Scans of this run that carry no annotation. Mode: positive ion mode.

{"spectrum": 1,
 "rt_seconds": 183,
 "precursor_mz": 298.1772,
 "ms2": [[298.1788, 39], [294.1431, 5], [286.1655, 4], [285.1613, 12], [268.1670, 7], [213.1352, 5], [197.1030, 5], [167.0834, 6], [166.0840, 17], [127.0908, 11], [126.0876, 100], [123.0396, 6], [83.0827, 28], [80.0429, 4]]}

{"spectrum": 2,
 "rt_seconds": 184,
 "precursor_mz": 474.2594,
 "ms2": [[474.2660, 28], [472.2435, 12], [471.2377, 14], [350.1128, 11], [326.1548, 18], [306.1978, 11], [305.1815, 17], [181.1036, 14], [180.1001, 100], [177.1159, 14], [168.1050, 13], [133.0831, 45], [124.0823, 16], [89.0542, 20]]}

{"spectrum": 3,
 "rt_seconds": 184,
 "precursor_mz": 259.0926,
 "ms2": [[259.0930, 100], [222.1571, 6], [215.0554, 6], [214.0723, 9], [201.0488, 11], [193.1619, 10], [191.0556, 5], [190.0892, 8], [165.0562, 11], [163.0204, 9], [150.9440, 8], [143.0828, 11], [111.1072, 6]]}

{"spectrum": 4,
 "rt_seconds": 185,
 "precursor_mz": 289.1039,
 "ms2": [[289.1028, 100], [287.0936, 10], [262.0567, 9], [259.1151, 9], [253.1821, 7], [247.0873, 9], [231.0779, 9], [207.1712, 7], [177.0942, 9], [172.0403, 12], [166.0592, 8], [154.9339, 7], [106.0326, 8], [97.0468, 8]]}

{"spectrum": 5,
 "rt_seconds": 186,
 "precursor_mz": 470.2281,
 "ms2": [[470.2294, 36], [468.2384, 9], [467.2505, 5], [467.1671, 5], [431.1788, 5], [391.1961, 5], [354.2031, 8], [347.1331, 8], [346.1472, 31], [345.1453, 100], [311.1706, 6], [293.1842, 5], [267.1236, 7], [180.0992, 8]]}

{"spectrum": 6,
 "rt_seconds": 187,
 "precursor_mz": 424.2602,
 "ms2": [[424.2577, 100], [422.2422, 5], [422.1982, 5], [300.1756, 3], [299.2150, 3], [299.1736, 21], [249.1116, 3], [218.1151, 9], [207.1275, 3], [180.0966, 7], [136.0658, 3], [132.0755, 3], [126.0877, 5], [116.0529, 4]]}

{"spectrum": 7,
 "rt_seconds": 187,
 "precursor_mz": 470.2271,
 "ms2": [[470.2319, 28], [468.2800, 13], [468.1908, 9], [467.2493, 20], [452.3260, 9], [381.8759, 14], [349.1317, 9], [347.1456, 16], [346.1391, 15], [346.1150, 11], [345.1440, 100], [301.1522, 11], [249.1417, 9], [195.0512, 9]]}

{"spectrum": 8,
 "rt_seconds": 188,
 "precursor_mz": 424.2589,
 "ms2": [[424.2600, 100], [422.2615, 13], [413.1556, 9], [348.1451, 9], [300.1787, 8], [299.1682, 24], [282.1562, 10], [266.0988, 7], [262.1457, 11], [253.1310, 9], [239.1642, 7], [155.0998, 8], [135.0808, 8], [116.0703, 12]]}

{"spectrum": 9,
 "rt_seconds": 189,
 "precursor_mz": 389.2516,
 "ms2": [[389.2502, 100], [387.2764, 12], [378.1600, 6], [355.1282, 6], [348.1985, 6], [333.1721, 7], [320.1860, 5], [309.1266, 6], [256.0918, 5], [249.0525, 5], [233.1335, 5], [233.0844, 6], [207.0191, 8], [95.0838, 5]]}

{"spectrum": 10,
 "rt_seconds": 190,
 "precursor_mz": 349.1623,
 "ms2": [[349.1596, 100], [347.1877, 5], [330.1257, 5], [323.1832, 5], [287.1827, 5], [284.0758, 6], [260.1340, 5], [242.2003, 5], [241.1937, 8], [206.1190, 4], [203.1086, 7], [180.0886, 5], [173.1273, 5], [151.1107, 4]]}

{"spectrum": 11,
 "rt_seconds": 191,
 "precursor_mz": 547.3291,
 "ms2": [[547.3333, 75], [545.3438, 20], [545.3060, 33], [544.3776, 11], [528.1838, 11], [422.2382, 18], [378.0273, 12], [338.1087, 19], [337.1032, 100], [299.1759, 17], [298.1620, 13], [233.0734, 18], [206.0455, 13], [180.1042, 31]]}

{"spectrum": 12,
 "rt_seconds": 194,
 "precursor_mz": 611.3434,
 "ms2": [[611.3418, 27], [609.3286, 19], [511.2645, 5], [484.2468, 9], [317.1516, 5], [306.1907, 16], [305.1859, 38], [304.1788, 18], [303.1705, 70], [293.1786, 6], [182.0783, 5], [181.1032, 12], [180.0995, 100], [126.0882, 5]]}

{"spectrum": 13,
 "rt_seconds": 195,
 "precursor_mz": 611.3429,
 "ms2": [[611.3489, 30], [609.3320, 40], [608.2922, 6], [485.2443, 16], [484.2459, 49], [470.2500, 4], [307.1898, 6], [305.1850, 30], [304.1742, 20], [303.1701, 100], [182.0813, 4], [181.1024, 13], [180.1011, 97], [126.0842, 4]]}

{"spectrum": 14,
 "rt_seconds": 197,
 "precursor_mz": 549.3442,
 "ms2": [[549.3444, 100], [547.3229, 3], [426.2703, 9], [425.2646, 20], [424.2579, 6], [338.1097, 4], [337.1051, 10], [302.1880, 2], [301.1872, 12], [300.1808, 41], [299.1743, 23], [285.1549, 2], [251.1542, 2], [233.0740, 2]]}

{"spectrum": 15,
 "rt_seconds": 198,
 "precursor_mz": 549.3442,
 "ms2": [[549.3432, 100], [547.3264, 2], [546.3177, 1], [427.2696, 1], [426.2700, 4], [425.2652, 11], [424.2601, 6], [338.1148, 1], [337.1059, 3], [301.1840, 5], [300.1818, 21], [299.1747, 14], [261.1093, 1], [227.1437, 1]]}

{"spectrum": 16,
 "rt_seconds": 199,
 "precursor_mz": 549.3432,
 "ms2": [[549.3443, 100], [547.8185, 2], [547.3255, 6], [427.2697, 2], [426.2690, 6], [425.2662, 10], [424.2631, 4], [337.1048, 12], [309.1678, 2], [301.1889, 5], [300.1818, 29], [299.1757, 13], [293.1922, 1], [271.1466, 1]]}

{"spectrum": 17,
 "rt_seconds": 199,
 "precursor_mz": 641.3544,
 "ms2": [[641.3569, 12], [638.2619, 4], [525.4833, 4], [350.1829, 18], [349.1744, 64], [341.0858, 4], [306.1869, 12], [305.1864, 31], [303.1780, 5], [289.1593, 6], [181.1021, 10], [180.1003, 100], [168.0978, 4], [89.0574, 3]]}

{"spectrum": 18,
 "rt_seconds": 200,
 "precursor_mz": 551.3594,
 "ms2": [[551.3594, 100], [549.3468, 26], [549.2670, 3], [516.2840, 3], [427.2778, 11], [426.2753, 31], [425.2775, 3], [404.1254, 2], [337.1045, 5], [302.2002, 4], [301.1942, 12], [300.1821, 8], [299.1786, 7], [293.1905, 3]]}

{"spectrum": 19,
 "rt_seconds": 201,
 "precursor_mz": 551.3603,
 "ms2": [[551.3614, 100], [549.3418, 26], [426.2659, 29], [333.0619, 41], [331.0645, 61], [317.1390, 11], [315.0972, 12], [313.0994, 19], [313.0526, 25], [311.1351, 10], [301.1853, 20], [300.1733, 13], [295.0786, 10], [293.1917, 11]]}

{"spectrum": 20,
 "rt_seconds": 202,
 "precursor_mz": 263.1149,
 "ms2": [[263.1139, 24], [261.1095, 100]]}

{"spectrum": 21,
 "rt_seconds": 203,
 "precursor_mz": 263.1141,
 "ms2": [[263.1143, 33], [261.1093, 100]]}

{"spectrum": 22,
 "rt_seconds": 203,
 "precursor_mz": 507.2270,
 "ms2": [[507.2224, 100], [505.3279, 47], [504.3301, 80], [486.3194, 15], [469.3280, 11], [445.3130, 23], [444.3121, 59], [363.2259, 15], [346.2813, 13], [328.1399, 11], [287.1167, 12], [261.1057, 28], [255.2117, 14], [196.0892, 16]]}

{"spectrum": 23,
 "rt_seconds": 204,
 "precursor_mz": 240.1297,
 "ms2": [[164.0762, 7], [163.0731, 100], [117.0872, 13], [105.0295, 19]]}

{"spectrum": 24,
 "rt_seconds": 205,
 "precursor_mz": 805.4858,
 "ms2": [[805.4861, 29], [597.3577, 10], [515.3114, 7], [514.3109, 28], [513.3073, 100], [503.3166, 4], [502.3064, 19], [501.3068, 62], [388.2241, 9], [306.1892, 7], [305.1851, 31], [209.1264, 16], [180.1004, 35], [148.1085, 5]]}

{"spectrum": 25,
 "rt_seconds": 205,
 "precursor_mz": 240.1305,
 "ms2": [[164.0761, 10], [163.0729, 100], [117.0878, 12], [105.0295, 23]]}

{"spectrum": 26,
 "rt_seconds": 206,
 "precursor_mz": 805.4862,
 "ms2": [[805.4847, 32], [802.4368, 6], [515.3045, 6], [514.3121, 24], [513.3062, 100], [502.3086, 19], [501.3098, 63], [389.2299, 9], [388.2268, 15], [306.1863, 5], [305.1907, 14], [303.1697, 7], [209.1283, 11], [180.0987, 41]]}

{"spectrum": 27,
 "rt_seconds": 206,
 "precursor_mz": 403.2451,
 "ms2": [[389.2642, 14], [389.2265, 12], [388.2184, 48], [305.2047, 16], [294.1946, 26], [293.1846, 61], [241.1607, 9], [209.1267, 21], [195.1291, 9], [180.0997, 100], [168.0992, 45], [163.0750, 11], [148.1099, 23], [126.0876, 17]]}

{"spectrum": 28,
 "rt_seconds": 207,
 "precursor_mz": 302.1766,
 "ms2": [[302.1742, 100], [294.2157, 6], [283.0486, 5], [265.1773, 5], [263.0790, 6], [237.1820, 15], [227.0650, 7], [212.1056, 6], [179.1290, 5], [164.1047, 9], [151.0743, 7], [125.0938, 6], [123.0420, 5], [97.0951, 5]]}

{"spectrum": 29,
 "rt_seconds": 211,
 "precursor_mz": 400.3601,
 "ms2": [[400.3572, 100], [398.3392, 13], [371.0993, 4], [366.0013, 6], [363.2471, 4], [357.9962, 5], [355.1549, 4], [325.9499, 4], [324.6889, 4], [324.3123, 4], [320.6717, 4], [295.9716, 4], [208.1373, 4], [185.0510, 4]]}

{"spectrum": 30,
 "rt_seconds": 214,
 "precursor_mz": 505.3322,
 "ms2": [[505.3395, 100], [503.3064, 16], [503.2454, 6], [502.3174, 7], [501.6122, 5], [489.3237, 5], [440.7054, 6], [354.6727, 7], [347.1822, 6], [321.0093, 6], [293.1738, 10], [271.2031, 5], [249.1694, 6], [149.0523, 6]]}

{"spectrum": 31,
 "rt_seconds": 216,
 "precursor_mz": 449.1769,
 "ms2": [[449.1797, 100], [447.2697, 5], [447.2398, 3], [429.2975, 5], [429.2386, 3], [411.2960, 3], [334.0922, 2], [333.0977, 11], [325.1476, 2], [322.1740, 2], [291.2246, 3], [279.1712, 2], [225.1255, 3], [180.0983, 2]]}

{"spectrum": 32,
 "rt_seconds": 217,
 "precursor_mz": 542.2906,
 "ms2": [[542.2892, 70], [540.2819, 14], [540.1814, 7], [539.2100, 8], [512.1580, 8], [499.0262, 9], [484.2252, 9], [483.2171, 17], [478.2188, 9], [355.2044, 8], [163.1110, 17], [162.1098, 100], [154.1342, 7], [134.0928, 8]]}

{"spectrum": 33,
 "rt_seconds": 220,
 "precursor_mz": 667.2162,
 "ms2": [[355.1001, 3], [354.1028, 15], [353.1000, 100], [338.1056, 12], [337.1046, 35]]}

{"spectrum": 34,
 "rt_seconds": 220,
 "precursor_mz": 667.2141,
 "ms2": [[623.2780, 4], [609.6543, 4], [583.3038, 4], [465.3008, 4], [356.1231, 7], [354.1029, 16], [353.0995, 100], [351.1664, 5], [338.1050, 13], [337.1010, 36], [281.7909, 10], [203.1599, 3], [180.9706, 4], [163.0728, 7]]}

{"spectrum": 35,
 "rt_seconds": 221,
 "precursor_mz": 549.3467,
 "ms2": [[547.3577, 34], [547.2905, 16], [546.3814, 14], [512.2873, 12], [424.2645, 15], [337.1036, 100], [306.1923, 16], [305.1860, 80], [258.1637, 18], [257.1634, 98], [255.1562, 13], [180.1000, 99], [179.1275, 14], [166.0783, 12]]}

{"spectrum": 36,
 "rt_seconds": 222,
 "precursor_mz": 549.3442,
 "ms2": [[549.3497, 34], [547.3602, 65], [547.3241, 30], [546.4059, 10], [473.5034, 10], [462.0740, 9], [449.2846, 9], [387.2321, 11], [338.1113, 14], [337.1094, 33], [305.1921, 27], [257.1615, 32], [242.1449, 9], [180.1016, 100]]}

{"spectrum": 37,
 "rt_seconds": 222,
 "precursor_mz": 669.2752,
 "ms2": [[669.2717, 17], [667.4077, 4], [667.3456, 5], [610.2507, 4], [609.2443, 7], [549.2288, 6], [375.7022, 4], [375.2180, 7], [355.1017, 11], [354.1020, 20], [353.1034, 64], [339.1109, 4], [338.1085, 21], [337.1049, 100]]}

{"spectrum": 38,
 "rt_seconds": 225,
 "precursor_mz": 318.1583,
 "ms2": [[316.2396, 5], [281.2182, 6], [242.0666, 21], [224.0440, 8], [207.0437, 6], [206.0482, 8], [182.0968, 8], [181.1016, 19], [180.1012, 100], [150.0595, 11], [149.0559, 8], [120.0805, 6], [110.0953, 5], [83.0827, 12]]}

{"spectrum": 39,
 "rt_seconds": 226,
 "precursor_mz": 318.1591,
 "ms2": [[301.2539, 4], [251.1595, 4], [245.2285, 4], [242.0545, 5], [226.0519, 3], [225.0604, 3], [224.0589, 8], [222.0354, 4], [206.0478, 13], [182.0911, 3], [181.1114, 8], [180.0999, 100], [174.0662, 4], [150.0616, 4]]}

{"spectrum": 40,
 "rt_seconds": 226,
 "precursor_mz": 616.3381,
 "ms2": [[540.0119, 6], [510.2290, 5], [456.2109, 4], [331.1291, 4], [328.1700, 6], [327.1658, 35], [316.1688, 13], [315.1668, 100], [313.1537, 4], [305.1860, 16], [202.0829, 22], [181.1028, 7], [180.0995, 37], [148.0716, 5]]}

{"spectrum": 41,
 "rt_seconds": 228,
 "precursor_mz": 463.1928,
 "ms2": [[463.1945, 100], [461.2952, 16], [460.3123, 11], [421.9958, 4], [361.1585, 5], [357.0968, 5], [341.1504, 4], [314.1364, 5], [271.2041, 5], [270.1884, 6], [269.1896, 21], [251.1780, 6], [193.1255, 5], [171.1171, 5]]}

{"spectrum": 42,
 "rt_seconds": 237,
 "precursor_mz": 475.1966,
 "ms2": [[475.2036, 60], [473.3183, 27], [473.2746, 35], [455.3501, 22], [415.1985, 21], [413.2645, 28], [373.1867, 19], [193.0855, 28], [163.0751, 29], [149.0547, 100], [149.0197, 33], [131.0835, 24], [117.0871, 67], [89.0550, 26]]}

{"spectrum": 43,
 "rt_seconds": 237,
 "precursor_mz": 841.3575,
 "ms2": [[841.3488, 100], [782.3301, 9], [781.3183, 29], [739.0443, 8], [721.2936, 8], [648.8137, 9], [581.2362, 8], [496.1939, 10], [455.2643, 10], [453.7087, 8], [411.2641, 8], [391.2778, 8], [355.2533, 13], [162.1352, 8]]}

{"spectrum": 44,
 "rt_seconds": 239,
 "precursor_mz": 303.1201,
 "ms2": [[303.1220, 100], [292.9145, 9], [286.1700, 8], [285.1523, 9], [274.2956, 9], [265.1532, 12], [257.1556, 7], [256.1539, 7], [245.0315, 8], [235.1271, 8], [232.1461, 8], [218.0965, 7], [165.0910, 8], [114.0690, 9]]}

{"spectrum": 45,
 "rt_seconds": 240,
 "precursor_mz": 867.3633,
 "ms2": [[867.3589, 100], [808.3553, 7], [807.3475, 21], [747.3121, 7], [687.3068, 6], [519.3021, 6], [454.1358, 5], [453.1664, 19], [438.1914, 7], [437.1873, 22], [394.0706, 8], [381.1238, 7], [377.2720, 5], [135.0787, 6]]}

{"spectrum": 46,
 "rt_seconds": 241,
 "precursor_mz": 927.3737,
 "ms2": [[867.3803, 18], [867.3284, 17], [825.7462, 16], [807.3521, 20], [687.2910, 15], [665.3709, 16], [616.5883, 17], [555.1276, 13], [546.2852, 17], [535.7330, 13], [437.1935, 100], [431.2027, 14], [307.1945, 23], [175.1374, 18]]}

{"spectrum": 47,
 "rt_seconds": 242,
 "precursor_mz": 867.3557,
 "ms2": [[867.3649, 100], [864.4091, 18], [809.3307, 12], [807.3660, 17], [747.3245, 16], [637.6826, 12], [636.0004, 12], [435.3293, 15], [434.3285, 16], [416.3078, 17], [381.1245, 19], [305.1962, 16], [293.1804, 16], [250.1805, 12]]}

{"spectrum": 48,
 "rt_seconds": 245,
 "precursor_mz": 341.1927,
 "ms2": [[341.1927, 100], [339.2474, 22], [339.1156, 18], [311.0549, 8], [300.1946, 7], [296.1078, 8], [285.1306, 7], [263.0856, 9], [216.1892, 6], [205.1248, 7], [171.1105, 7], [171.0771, 6], [163.0720, 25], [99.0796, 7]]}

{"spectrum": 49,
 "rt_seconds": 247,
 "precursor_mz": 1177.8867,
 "ms2": [[787.6027, 12], [786.5947, 50], [785.5921, 88], [784.5750, 7], [783.5764, 8], [768.5867, 4], [767.5838, 7], [376.2966, 10], [375.2888, 25], [359.2850, 4], [358.2828, 24], [357.2786, 100], [339.2664, 4]]}

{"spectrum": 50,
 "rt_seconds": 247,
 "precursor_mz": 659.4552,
 "ms2": [[619.2197, 5], [375.2853, 10], [374.2792, 7], [373.2713, 23], [358.2812, 30], [357.2783, 100], [356.2690, 6], [355.2621, 28], [339.2737, 4], [338.2570, 3], [337.2522, 4], [337.1065, 3], [275.2020, 3], [195.1353, 3]]}

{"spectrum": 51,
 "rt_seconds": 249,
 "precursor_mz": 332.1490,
 "ms2": [[150.0607, 10], [149.0570, 100], [105.0295, 5]]}

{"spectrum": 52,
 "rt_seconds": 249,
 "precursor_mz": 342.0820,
 "ms2": [[342.0822, 23], [340.1127, 13], [284.0292, 13], [283.0245, 77], [281.0323, 8], [266.0172, 5], [265.0141, 26], [238.9991, 11], [220.9883, 8], [212.9824, 5], [182.9712, 6], [150.0607, 6], [149.0575, 99], [105.0293, 100]]}

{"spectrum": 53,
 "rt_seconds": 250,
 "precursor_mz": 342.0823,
 "ms2": [[342.0803, 14], [340.1162, 10], [285.0228, 7], [284.0275, 6], [283.0257, 77], [265.0163, 28], [263.0167, 5], [238.9981, 15], [220.9891, 5], [163.0738, 7], [150.0598, 15], [149.0570, 100], [106.0323, 7], [105.0296, 68]]}

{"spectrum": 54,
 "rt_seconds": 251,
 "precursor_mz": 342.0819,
 "ms2": [[342.0787, 15], [340.1141, 16], [284.0301, 8], [283.0257, 57], [281.0306, 8], [265.0075, 11], [263.0157, 6], [239.0024, 10], [220.9891, 6], [163.0740, 14], [150.0626, 12], [149.0585, 74], [106.0349, 11], [105.0296, 100]]}

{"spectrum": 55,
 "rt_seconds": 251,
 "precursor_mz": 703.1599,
 "ms2": [[701.3743, 27], [684.2931, 12], [667.3294, 16], [409.0557, 34], [408.0589, 29], [407.0583, 100], [393.2372, 11], [390.6532, 11], [390.1915, 13], [389.2606, 11], [389.1926, 44], [389.0426, 23], [233.0787, 12], [175.0389, 10]]}

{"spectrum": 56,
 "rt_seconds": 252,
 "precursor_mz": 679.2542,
 "ms2": [[677.4402, 11], [494.8552, 9], [367.2524, 8], [367.1287, 6], [366.1417, 15], [365.2312, 7], [365.1349, 100], [363.2000, 5], [363.1208, 8], [338.1050, 16], [337.1035, 42], [334.0965, 5], [263.2382, 5], [166.0880, 5]]}

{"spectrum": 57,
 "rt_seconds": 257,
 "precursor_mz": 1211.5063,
 "ms2": [[1211.5121, 100], [1098.5300, 5], [1040.0443, 5], [1032.4471, 7], [1009.3761, 5], [977.4802, 9], [884.9599, 6], [883.4015, 5], [862.2042, 5], [785.2394, 5], [287.0417, 6], [238.1599, 5], [205.1019, 6], [195.1215, 7]]}

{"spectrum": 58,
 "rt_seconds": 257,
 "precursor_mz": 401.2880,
 "ms2": [[401.2867, 100], [399.3069, 11], [383.3283, 5], [367.0006, 8], [357.0081, 7], [346.9839, 7], [337.9944, 7], [317.0725, 5], [259.1169, 5], [145.0975, 4], [141.0876, 5], [135.0842, 4], [117.9942, 5], [115.9541, 5]]}

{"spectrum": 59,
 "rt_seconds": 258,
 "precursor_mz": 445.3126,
 "ms2": [[445.3139, 100], [443.1074, 4], [425.1940, 6], [421.1192, 5], [389.1890, 5], [373.2218, 4], [346.1472, 4], [337.0958, 5], [315.2501, 4], [308.2193, 4], [277.1479, 6], [165.0940, 4], [149.0554, 5], [93.0662, 4]]}

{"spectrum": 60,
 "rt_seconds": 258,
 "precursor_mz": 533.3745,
 "ms2": [[533.3699, 100], [531.3573, 28], [530.3469, 5], [494.7589, 5], [493.1308, 5], [480.8668, 4], [433.2559, 4], [400.7096, 5], [337.1013, 11], [313.0471, 4], [304.1943, 6], [222.2128, 4], [221.1540, 4], [123.1125, 5]]}

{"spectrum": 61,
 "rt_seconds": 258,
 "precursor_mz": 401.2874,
 "ms2": [[401.2860, 100], [382.7694, 3], [371.7132, 3], [366.9990, 2], [357.9831, 2], [355.1788, 2], [345.1416, 9], [344.0974, 4], [332.0215, 2], [314.1795, 3], [303.1192, 3], [287.2727, 3], [241.1408, 3], [217.0368, 2]]}

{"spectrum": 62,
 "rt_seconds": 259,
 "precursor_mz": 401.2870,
 "ms2": [[401.2872, 100], [399.2291, 2], [396.1825, 2], [383.3371, 2], [367.9991, 1], [366.9991, 1], [362.0989, 1], [349.1761, 1], [345.1450, 2], [320.1171, 1], [299.1630, 2], [287.1480, 1], [229.9288, 1], [117.0648, 1]]}

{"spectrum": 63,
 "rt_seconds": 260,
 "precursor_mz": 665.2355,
 "ms2": [[663.4618, 3], [353.1262, 4], [352.1248, 23], [351.1185, 100], [338.1045, 16], [337.1051, 80]]}

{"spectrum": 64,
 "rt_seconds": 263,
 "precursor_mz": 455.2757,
 "ms2": [[455.2809, 30], [453.2969, 47], [437.3289, 8], [399.2854, 7], [369.2828, 7], [313.2808, 6], [307.2382, 6], [233.0853, 7], [231.0545, 7], [229.0435, 23], [173.0210, 16], [155.0070, 100], [149.0552, 9], [83.0790, 9]]}

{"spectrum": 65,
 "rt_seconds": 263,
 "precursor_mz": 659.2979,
 "ms2": [[655.3640, 6], [601.4946, 5], [514.9533, 5], [397.7001, 5], [357.1476, 6], [346.1849, 22], [345.1809, 100], [343.2137, 10], [337.0997, 12], [305.2674, 5], [246.1385, 5], [210.1194, 5], [191.1028, 5], [89.0530, 5]]}

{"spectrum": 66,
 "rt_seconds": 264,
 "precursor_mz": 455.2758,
 "ms2": [[455.2812, 11], [453.2930, 100], [453.2227, 5], [440.2952, 4], [435.2703, 4], [391.3005, 4], [381.2373, 4], [366.2624, 6], [229.0466, 20], [173.0188, 16], [156.0110, 5], [155.0065, 25], [95.0822, 8], [83.0854, 7]]}

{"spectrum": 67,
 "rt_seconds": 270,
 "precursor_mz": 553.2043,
 "ms2": [[553.2038, 100], [551.6377, 3], [551.5739, 11], [551.3212, 16], [549.8105, 3], [540.8462, 3], [341.1010, 3], [334.1005, 3], [333.0960, 8], [193.0888, 4], [177.1120, 3], [166.0873, 5], [149.0582, 14], [133.0829, 3]]}

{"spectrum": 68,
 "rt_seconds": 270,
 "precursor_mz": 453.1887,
 "ms2": [[453.1861, 100], [451.3552, 4], [451.1752, 4], [437.3415, 13], [416.2761, 4], [409.3400, 7], [351.2614, 4], [247.1665, 6], [229.0423, 8], [203.1753, 5], [189.1621, 4], [168.0939, 4], [141.0898, 5], [121.1055, 5]]}

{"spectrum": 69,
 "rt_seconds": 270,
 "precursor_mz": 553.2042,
 "ms2": [[553.2043, 100], [551.6568, 15], [551.5679, 10], [551.4003, 3], [551.3196, 21], [551.0513, 2], [550.9739, 3], [550.3966, 2], [550.3165, 3], [550.0703, 2], [431.1699, 2], [333.0983, 2], [133.0831, 2], [102.0609, 2]]}

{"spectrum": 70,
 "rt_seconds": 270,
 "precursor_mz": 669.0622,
 "ms2": [[669.0610, 100], [667.3969, 16], [667.0667, 11], [666.7142, 8], [666.4426, 4], [451.2299, 4], [365.1365, 6], [335.1669, 3], [311.2084, 3], [291.2275, 6], [221.1347, 4], [177.1090, 5], [133.0818, 7], [89.0555, 10]]}

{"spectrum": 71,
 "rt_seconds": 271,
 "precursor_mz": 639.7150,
 "ms2": [[639.7083, 100], [638.0554, 13], [637.7122, 15], [637.4064, 5], [637.3681, 9], [366.1371, 10], [365.1387, 19], [297.1642, 12], [221.1327, 5], [188.1028, 5], [177.1077, 9], [144.0742, 8], [133.0834, 8], [89.0543, 5]]}

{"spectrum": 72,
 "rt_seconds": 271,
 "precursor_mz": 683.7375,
 "ms2": [[683.7345, 100], [682.0773, 15], [681.7416, 17], [681.4266, 5], [367.1409, 8], [366.1402, 28], [365.1385, 27], [338.1053, 13], [337.1034, 15], [291.2288, 7], [254.1423, 5], [247.2107, 6], [210.1206, 5], [177.1098, 5]]}

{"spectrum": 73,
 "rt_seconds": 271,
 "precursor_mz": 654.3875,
 "ms2": [[654.3846, 100], [652.7316, 18], [652.3880, 13], [652.0386, 14], [407.1957, 3], [365.1314, 10], [353.1747, 6], [291.2328, 5], [265.1627, 4], [232.1301, 3], [177.1092, 5], [166.0864, 5], [144.0731, 4], [133.0811, 9]]}

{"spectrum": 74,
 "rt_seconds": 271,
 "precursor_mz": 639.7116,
 "ms2": [[639.7108, 100], [638.0524, 16], [637.7125, 27], [637.3694, 14], [365.1371, 21], [297.1661, 12], [243.1470, 5], [232.1295, 4], [221.1335, 4], [177.1123, 7], [166.0897, 4], [163.0750, 8], [133.0827, 15], [89.0558, 6]]}

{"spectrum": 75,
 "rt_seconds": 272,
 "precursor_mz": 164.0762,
 "ms2": [[164.0773, 32], [106.0326, 8], [105.0298, 100]]}

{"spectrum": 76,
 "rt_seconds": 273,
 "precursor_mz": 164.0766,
 "ms2": [[164.0768, 41], [106.0325, 13], [105.0296, 100]]}

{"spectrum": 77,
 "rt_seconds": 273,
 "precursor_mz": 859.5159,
 "ms2": [[859.5134, 100], [857.5302, 13], [857.0307, 11], [856.5121, 4], [826.5098, 1], [816.4669, 1], [335.2550, 1], [291.2331, 1], [247.2027, 1], [232.1282, 2], [188.1052, 1], [177.1110, 4], [133.0818, 3], [89.0549, 1]]}

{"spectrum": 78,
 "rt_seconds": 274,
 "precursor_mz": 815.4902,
 "ms2": [[815.4874, 100], [813.5109, 11], [813.0076, 13], [812.4789, 4], [291.2322, 3], [265.1680, 1], [247.2034, 2], [221.1358, 2], [177.1098, 2], [175.0947, 1], [166.0911, 1], [144.0741, 2], [133.0832, 6], [89.0564, 1]]}

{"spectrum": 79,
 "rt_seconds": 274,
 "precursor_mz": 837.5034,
 "ms2": [[837.5011, 100], [835.5184, 11], [835.0204, 12], [834.4918, 7], [826.5000, 1], [804.9916, 2], [794.4401, 1], [495.2599, 2], [291.2292, 2], [221.1377, 2], [188.1022, 2], [177.1082, 3], [133.0821, 4], [87.0371, 2]]}

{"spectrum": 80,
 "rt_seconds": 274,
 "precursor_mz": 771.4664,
 "ms2": [[771.4617, 100], [769.4819, 10], [768.9766, 11], [768.4571, 5], [291.2311, 3], [265.1639, 2], [247.2025, 2], [243.1518, 3], [221.1369, 3], [199.1251, 1], [177.1103, 4], [133.0831, 6], [89.0544, 2], [87.0392, 2]]}

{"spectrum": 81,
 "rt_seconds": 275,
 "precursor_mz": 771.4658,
 "ms2": [[771.4611, 100], [769.4846, 9], [768.9828, 11], [768.4518, 3], [291.2298, 2], [265.1644, 1], [247.2036, 2], [243.1517, 2], [221.1384, 3], [199.1208, 1], [177.1100, 5], [133.0824, 6], [89.0542, 3], [87.0385, 1]]}

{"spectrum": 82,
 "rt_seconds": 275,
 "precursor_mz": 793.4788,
 "ms2": [[793.4755, 100], [791.4962, 11], [790.9952, 11], [790.4680, 3], [455.2284, 2], [365.1358, 2], [291.2305, 3], [247.2036, 2], [221.1391, 2], [199.1265, 1], [177.1131, 5], [175.0953, 2], [133.0829, 6], [89.0548, 3]]}

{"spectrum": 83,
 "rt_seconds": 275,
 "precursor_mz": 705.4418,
 "ms2": [[366.1392, 20], [365.1364, 100]]}

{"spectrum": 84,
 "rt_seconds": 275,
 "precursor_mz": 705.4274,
 "ms2": [[705.4222, 49], [703.4458, 5], [702.9426, 6], [366.1396, 18], [365.1362, 100]]}

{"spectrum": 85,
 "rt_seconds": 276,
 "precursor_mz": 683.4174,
 "ms2": [[683.4084, 100], [681.4312, 8], [680.9290, 9], [680.3999, 2], [366.1385, 2], [365.1354, 3], [291.2296, 3], [247.2061, 2], [243.1526, 2], [221.1384, 2], [199.1235, 3], [177.1099, 6], [133.0823, 5], [89.0560, 4]]}

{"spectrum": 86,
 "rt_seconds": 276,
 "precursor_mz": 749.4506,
 "ms2": [[749.4479, 100], [747.4730, 8], [746.9693, 10], [746.4401, 3], [291.2324, 2], [247.2101, 2], [221.1398, 1], [177.1094, 3], [166.0902, 1], [155.0961, 2], [144.0744, 1], [133.0833, 3], [131.0681, 1], [89.0555, 2]]}

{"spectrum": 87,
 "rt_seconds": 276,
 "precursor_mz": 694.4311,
 "ms2": [[694.4311, 74], [691.8947, 72], [691.3959, 69], [495.2552, 37], [451.2308, 37], [333.2159, 35], [291.2339, 54], [232.1286, 48], [221.1370, 35], [210.1175, 53], [188.1010, 59], [177.1103, 69], [133.0827, 100], [89.0554, 73]]}

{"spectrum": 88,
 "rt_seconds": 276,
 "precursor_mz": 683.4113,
 "ms2": [[683.4084, 100], [681.4306, 5], [680.9292, 8], [680.4001, 3], [672.9161, 1], [365.1381, 1], [291.2325, 2], [265.1617, 1], [247.2061, 1], [243.1492, 1], [221.1384, 1], [177.1105, 3], [133.0826, 4], [89.0550, 2]]}

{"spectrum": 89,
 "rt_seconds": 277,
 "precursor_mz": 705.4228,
 "ms2": [[705.4219, 100], [703.4449, 8], [702.9395, 8], [702.4106, 2], [694.4342, 1], [366.1380, 2], [365.1362, 11], [291.2329, 2], [247.2043, 1], [221.1380, 2], [199.1229, 1], [177.1100, 4], [133.0832, 5], [89.0546, 2]]}

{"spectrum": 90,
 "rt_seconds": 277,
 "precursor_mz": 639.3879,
 "ms2": [[639.3826, 100], [637.4022, 5], [636.8971, 5], [636.3710, 2], [291.2311, 2], [247.2042, 2], [243.1506, 1], [221.1387, 1], [199.1243, 2], [177.1099, 4], [155.0979, 1], [133.0821, 5], [121.0615, 1], [89.0552, 2]]}

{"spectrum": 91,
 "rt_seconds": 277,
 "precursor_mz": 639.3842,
 "ms2": [[639.3829, 100], [637.4058, 6], [636.9045, 8], [636.3730, 3], [628.8942, 1], [628.3917, 2], [291.2321, 2], [243.1515, 1], [221.1367, 2], [199.1234, 2], [177.1103, 4], [165.0887, 1], [133.0833, 4], [89.0547, 2]]}

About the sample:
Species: Homo sapiens
Instrument: maXis
Study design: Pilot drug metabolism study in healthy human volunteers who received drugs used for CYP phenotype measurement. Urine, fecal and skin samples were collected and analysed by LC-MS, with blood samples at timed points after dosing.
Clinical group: healthy
Material: feces
Project: DrugMetabolism
Repository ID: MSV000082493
